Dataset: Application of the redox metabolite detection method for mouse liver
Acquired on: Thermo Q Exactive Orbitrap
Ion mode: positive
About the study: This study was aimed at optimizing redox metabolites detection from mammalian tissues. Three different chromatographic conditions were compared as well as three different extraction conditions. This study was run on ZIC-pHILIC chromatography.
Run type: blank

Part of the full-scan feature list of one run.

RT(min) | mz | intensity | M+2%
9.44 | 88.112 | 1.7e4 | -
9.44 | 270.279 | 1.6e4 | -
9.47 | 203.223 | 2.7e4 | -
9.47 | 164.107 | 2.5e4 | -
9.47 | 182.009 | 1.8e4 | -
9.47 | 81.045 | 1.5e4 | -
9.47 | 174.112 | 1.5e4 | -
9.47 | 210.112 | 1.5e4 | -
9.49 | 120.044 | 1.7e4 | -
9.49 | 179.128 | 1.7e4 | -
9.52 | 291.253 | 2.0e4 | -
9.52 | 214.253 | 1.9e4 | -
9.52 | 159.100 | 1.9e4 | -
9.52 | 444.404 | 1.6e4 | -
9.52 | 129.091 | 1.5e4 | -
9.52 | 580.322 | 1.3e4 | -
9.54 | 300.884 | 2.0e4 | -
9.54 | 165.068 | 1.9e4 | -
9.54 | 342.861 | 1.9e4 | -
9.54 | 137.025 | 1.6e4 | -
9.57 | 239.128 | 2.7e4 | -
9.57 | 131.086 | 2.5e4 | -
9.57 | 452.394 | 1.6e4 | -
9.59 | 175.131 | 1.7e4 | -
9.59 | 358.892 | 1.7e4 | -
9.59 | 96.044 | 1.5e4 | -
9.62 | 166.064 | 2.7e4 | -
9.62 | 157.086 | 2.1e4 | -
9.62 | 146.926 | 1.7e4 | -
9.64 | 549.412 | 2.3e4 | -
9.64 | 577.413 | 2.3e4 | -
9.64 | 151.075 | 1.9e4 | -
9.64 | 177.976 | 1.7e4 | -
9.64 | 146.081 | 1.6e4 | -
9.64 | 177.112 | 1.6e4 | -
9.64 | 154.123 | 1.6e4 | -
9.64 | 259.190 | 1.4e4 | -
9.67 | 181.122 | 2.5e4 | -
9.67 | 178.903 | 2.1e4 | -
9.67 | 169.170 | 1.4e4 | -
9.70 | 236.059 | 1.8e4 | -
9.70 | 227.200 | 1.6e4 | -
9.72 | 277.923 | 2.2e4 | -
9.72 | 194.175 | 2.1e4 | -
9.72 | 140.021 | 1.9e4 | -
9.72 | 181.159 | 1.8e4 | -
9.72 | 832.238 | 1.6e4 | -
9.75 | 165.068 | 2.7e4 | -
9.75 | 760.218 | 2.3e4 | -
9.75 | 628.550 | 2.0e4 | -
9.75 | 522.384 | 1.9e4 | -
9.75 | 162.099 | 1.7e4 | -
9.75 | 234.134 | 1.6e4 | -
9.77 | 432.237 | 2.5e4 | -
9.77 | 198.001 | 2.5e4 | -
9.77 | 250.051 | 2.5e4 | -
9.77 | 182.024 | 2.3e4 | -
9.77 | 164.128 | 2.3e4 | -
9.77 | 400.254 | 2.2e4 | -
9.77 | 224.084 | 2.1e4 | -
9.77 | 156.102 | 2.1e4 | -
9.77 | 275.164 | 2.0e4 | -
9.77 | 180.102 | 1.8e4 | -
9.80 | 170.129 | 2.4e4 | -
9.80 | 202.069 | 2.1e4 | -
9.80 | 601.522 | 1.2e4 | -
9.82 | 195.088 | 1.9e4 | -
9.82 | 116.016 | 1.9e4 | -
9.82 | 174.112 | 1.8e4 | -
9.82 | 187.133 | 1.7e4 | -
9.82 | 294.263 | 1.6e4 | -
9.85 | 284.867 | 2.5e4 | -
9.85 | 103.131 | 2.0e4 | -
9.85 | 152.107 | 1.7e4 | -
9.85 | 477.397 | 1.6e4 | -
9.85 | 91.054 | 1.4e4 | -
9.87 | 251.070 | 2.3e4 | -
9.87 | 164.930 | 2.1e4 | -
9.87 | 342.872 | 1.7e4 | -
9.87 | 193.159 | 1.6e4 | -
9.87 | 404.858 | 1.6e4 | -
9.87 | 141.139 | 1.6e4 | -
9.87 | 221.138 | 1.6e4 | -
9.87 | 537.355 | 1.6e4 | -
9.87 | 121.101 | 1.5e4 | -
9.90 | 157.122 | 2.5e4 | -
9.90 | 200.201 | 2.4e4 | -
9.90 | 118.065 | 2.3e4 | -
9.90 | 159.138 | 2.2e4 | -
9.90 | 556.441 | 2.1e4 | -
9.90 | 123.080 | 2.1e4 | -
9.90 | 158.165 | 2.0e4 | -
9.90 | 220.133 | 2.0e4 | -
9.90 | 413.266 | 1.9e4 | -
9.90 | 234.149 | 1.9e4 | -
9.90 | 196.126 | 1.7e4 | -
9.90 | 549.412 | 1.5e4 | -
9.90 | 270.279 | 1.5e4 | -
9.92 | 129.957 | 2.4e4 | -
9.92 | 294.122 | 2.3e4 | -
